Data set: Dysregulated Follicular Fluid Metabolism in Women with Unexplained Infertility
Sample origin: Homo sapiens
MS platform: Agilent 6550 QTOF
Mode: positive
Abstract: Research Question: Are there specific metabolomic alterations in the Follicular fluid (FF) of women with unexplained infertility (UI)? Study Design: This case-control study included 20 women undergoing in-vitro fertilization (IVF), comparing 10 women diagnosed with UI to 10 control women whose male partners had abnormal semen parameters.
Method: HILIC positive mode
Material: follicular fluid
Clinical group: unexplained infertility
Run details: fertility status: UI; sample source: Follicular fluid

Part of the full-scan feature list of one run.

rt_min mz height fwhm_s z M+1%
4.89 423.1669 1.0e4 19 - -
4.89 592.3132 8.7e3 185 - -
4.89 349.0856 8.4e3 66 - -
4.94 663.4480 2.9e4 57 - -
4.94 412.2576 1.4e4 73 - -
4.94 537.5302 1.2e4 54 - -
4.94 721.4992 1.1e4 51 1 59
4.94 473.2608 9.6e3 49 1 39
5.00 341.2196 2.4e4 45 - -
5.00 197.1377 1.7e4 183 - -
5.00 540.3553 8.9e3 26 1 39
5.07 144.1007 5.7e4 22 1 10
5.07 512.3326 3.9e4 15 - -
5.07 159.0454 1.5e4 51 - -
5.07 531.4025 9.5e3 63 - -
5.07 565.5614 9.3e3 61 - -
5.07 611.2830 7.5e3 148 - -
5.13 126.1014 3.9e4 195 1 8
5.13 211.1533 1.7e4 167 1 15
5.13 471.0884 1.5e4 42 1 27
5.13 303.1969 1.4e4 40 - -
5.13 232.1520 1.4e4 19 - -
5.13 213.1324 1.3e4 159 - -
5.13 252.1603 1.2e4 136 - -
5.13 589.2935 9.0e3 41 - -
5.19 548.2876 3.8e4 52 1 25
5.26 227.1482 9.3e3 192 - -
5.33 118.0853 9.2e5 20 1 5
5.33 454.2897 1.6e4 16 - -
5.33 478.2887 1.1e4 19 1 35
5.33 617.3244 7.7e3 41 1 43
5.38 204.0669 1.6e4 51 - -
5.38 568.3604 8.7e3 40 - -
5.46 504.2618 1.4e5 43 1 20
5.46 609.2764 1.1e5 54 1 34
5.46 455.1154 1.0e5 31 1 22
5.46 573.3198 5.1e4 31 1 31
5.46 328.1577 4.5e4 43 1 15
5.46 601.3508 4.2e4 31 1 34
5.46 627.5293 3.7e4 11 1 46
